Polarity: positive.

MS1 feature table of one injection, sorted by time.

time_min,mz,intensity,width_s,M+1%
15.49,610.607,5.7e1,8,-
15.49,532.480,4.7e1,9,-
15.49,672.616,3.6e1,5,-
15.49,661.639,2.8e1,4,-
15.49,700.634,2.6e1,4,-
15.49,516.435,2.0e1,4,-
15.49,545.469,1.9e1,5,-
15.50,520.472,5.6e1,4,-
15.50,101.005,4.0e1,16,-
15.50,676.658,4.0e1,9,-
15.50,605.563,3.6e1,15,-
15.50,647.616,2.4e1,4,-
15.50,226.949,1.9e1,8,-
15.50,507.465,1.9e1,5,-
15.51,141.981,7.4e1,3,-
15.51,602.549,6.9e1,12,-
15.51,484.483,3.9e1,7,-
15.51,702.670,2.9e1,5,-
15.51,492.447,2.6e1,3,-
15.51,583.590,2.6e1,7,-
15.51,643.580,2.2e1,7,-
15.51,500.508,1.9e1,5,-
15.52,182.959,7.1e1,10,-
15.52,632.596,5.3e1,15,55
15.52,539.519,5.1e1,5,-
15.52,651.647,2.6e1,7,-
15.52,718.682,2.4e1,2,-
15.53,508.471,5.6e1,12,-
15.53,674.636,4.2e1,10,-
15.53,575.513,3.7e1,5,-
15.53,570.550,3.6e1,5,-
15.53,593.575,3.5e1,6,-
15.53,704.671,3.1e1,4,-
15.53,245.879,2.2e1,5,-
15.53,801.508,2.0e1,4,-
15.53,137.959,1.8e1,10,-
15.53,605.576,3.1e1,7,-
15.53,427.296,3.0e1,14,-
15.53,466.434,2.2e1,7,-
15.53,483.454,1.9e1,7,-
15.54,590.544,7.5e1,6,-
15.54,512.503,5.5e1,5,-
15.54,660.633,4.9e1,3,-
15.54,142.985,4.3e1,15,-
15.54,480.450,3.7e1,7,-
15.54,555.558,3.4e1,3,-
15.54,528.525,3.2e1,9,-
15.54,659.615,2.6e1,6,-
15.54,691.679,1.9e1,11,-
15.55,672.628,3.6e1,7,-
15.55,547.490,2.7e1,5,-
15.55,680.687,2.5e1,6,-
15.55,702.656,2.3e1,3,-
15.56,590.550,8.2e1,4,-
15.56,576.538,8.1e1,7,-
15.56,604.567,8.1e1,15,-
15.56,577.539,5.0e1,12,-
15.56,607.573,4.6e1,5,-
15.56,553.540,4.5e1,8,-
15.56,561.506,2.9e1,6,-
15.57,510.485,7.7e1,6,45
15.57,678.663,3.3e1,7,-
15.57,521.470,2.6e1,4,-
15.58,157.080,5.4e1,6,-
15.58,630.571,5.1e1,3,-
15.58,794.574,3.2e1,5,-
15.58,637.626,3.2e1,5,-
15.58,599.518,1.7e1,5,-
15.59,664.653,4.7e1,6,-
15.59,619.573,3.1e1,4,-
15.59,668.618,3.1e1,7,-
15.59,534.495,7.3e1,4,-
15.59,537.511,5.2e1,17,-
15.59,595.590,3.9e1,4,-
15.59,656.585,3.6e1,6,-
15.59,138.970,3.4e1,5,-
15.59,692.683,3.0e1,11,-
15.59,690.657,3.0e1,11,-
15.59,100.953,1.8e1,5,-
15.60,526.520,7.0e1,6,43
15.60,660.621,4.7e1,3,-
15.60,628.571,3.8e1,6,-
15.60,482.455,3.8e1,12,-
15.60,561.499,3.7e1,5,-
15.60,702.673,2.6e1,4,-
15.60,472.483,2.4e1,7,-
15.60,629.566,2.2e1,6,-
15.60,454.432,1.8e1,5,-
15.60,712.669,1.8e1,6,-
15.61,407.325,8.4e1,4,-
15.61,574.519,7.3e1,15,-
15.61,339.337,5.3e1,3,-
15.61,567.558,4.7e1,5,-
15.61,484.469,3.2e1,4,-
15.61,523.501,3.2e1,5,-
15.61,505.239,2.9e1,5,-
15.61,547.499,2.4e1,4,-
15.62,610.598,5.1e1,4,-
15.62,506.466,3.8e1,4,-
15.62,518.448,3.0e1,5,-
15.62,101.504,2.7e1,16,-
15.62,158.962,2.1e1,4,-
15.63,560.499,5.8e1,10,-
15.63,549.506,5.0e1,9,-
15.63,551.516,4.6e1,6,-
15.63,110.013,2.6e1,8,-
15.63,684.624,2.6e1,6,-
15.63,114.010,1.8e1,9,-
15.64,632.604,6.5e1,4,-
15.64,520.472,6.0e1,4,-
15.64,555.550,4.0e1,10,-
15.64,678.671,3.7e1,4,-
15.64,144.979,7.5e1,14,-
15.64,634.611,6.7e1,12,-
15.64,624.621,5.0e1,8,-
15.64,614.546,4.6e1,10,-
15.64,637.635,3.6e1,3,-
15.64,615.542,3.5e1,14,-
15.64,527.528,3.3e1,6,-
15.64,643.596,2.6e1,4,-
15.64,529.529,1.8e1,7,-
15.65,610.613,5.5e1,3,-
15.65,186.978,5.2e1,7,-
15.65,551.530,4.8e1,9,-
15.65,605.572,4.5e1,6,-
15.65,621.597,4.3e1,3,-
15.65,609.594,3.9e1,3,-
15.65,165.987,2.6e1,8,-
15.65,639.649,2.5e1,4,-
15.65,659.615,2.5e1,8,-
15.66,606.578,8.3e1,11,-
15.66,534.487,6.9e1,16,-
15.66,588.535,6.6e1,25,-
15.66,648.626,6.3e1,13,-
15.66,676.651,4.7e1,5,-
15.67,518.457,3.6e1,17,-
15.67,700.653,2.4e1,6,-
15.67,667.677,2.2e1,4,-
15.67,442.427,1.7e1,5,-
15.68,616.574,6.7e1,5,-
15.68,630.586,4.8e1,5,-
15.68,575.511,4.0e1,7,-
15.68,138.978,2.4e1,3,-
15.68,483.462,2.2e1,11,-
15.68,698.636,2.2e1,4,-
15.69,650.643,5.7e1,12,-
15.69,644.589,4.5e1,4,-
15.69,633.609,3.7e1,5,-
15.69,511.485,3.3e1,4,-
15.69,611.614,3.1e1,9,-
15.69,141.952,3.0e1,5,-
15.69,158.966,2.3e1,6,-
15.70,604.559,7.4e1,5,-
15.70,498.489,5.9e1,15,-
15.70,665.646,2.7e1,3,-
15.70,513.513,2.6e1,7,-
15.70,422.294,2.5e1,7,-
15.70,101.007,2.4e1,10,-
15.70,668.584,2.3e1,5,-
15.70,604.571,7.5e1,8,-
15.70,646.615,5.9e1,9,-
15.70,648.635,5.8e1,6,-
15.70,686.637,3.3e1,11,-
15.71,560.509,6.4e1,15,-
15.71,223.984,4.5e1,17,-
15.71,678.661,3.5e1,5,-
15.71,556.560,3.2e1,6,-
15.71,700.670,2.4e1,4,-
15.72,607.583,5.4e1,12,-
15.72,633.599,3.9e1,4,-
15.72,413.269,2.5e1,6,-
15.73,534.483,6.4e1,3,-
15.73,182.957,5.4e1,5,-
15.73,553.533,5.3e1,8,-
15.73,115.959,2.5e1,11,-
15.73,466.438,2.2e1,3,-
15.74,158.962,3.2e1,5,-
15.74,521.465,3.2e1,12,-
15.74,541.529,3.0e1,6,-
15.75,648.622,6.6e1,10,54
15.75,506.458,3.7e1,11,-
15.75,529.354,2.8e1,4,-
15.75,629.572,2.7e1,11,-
15.75,670.613,3.1e1,4,-
15.75,728.712,2.2e1,4,-
15.76,551.517,6.2e1,10,-
15.76,575.531,3.7e1,5,-
15.76,558.494,3.7e1,3,-
15.76,547.500,2.5e1,4,-
15.76,513.503,2.5e1,5,-
15.76,468.438,2.4e1,8,-
15.77,567.545,6.1e1,4,-
15.77,674.634,6.1e1,23,-
15.77,508.466,5.9e1,4,-
15.77,688.665,4.7e1,9,-
15.77,563.518,4.7e1,10,-
15.77,542.541,3.2e1,6,-
15.77,504.440,2.6e1,10,-
15.78,574.512,6.6e1,9,-
15.78,496.472,6.0e1,16,-
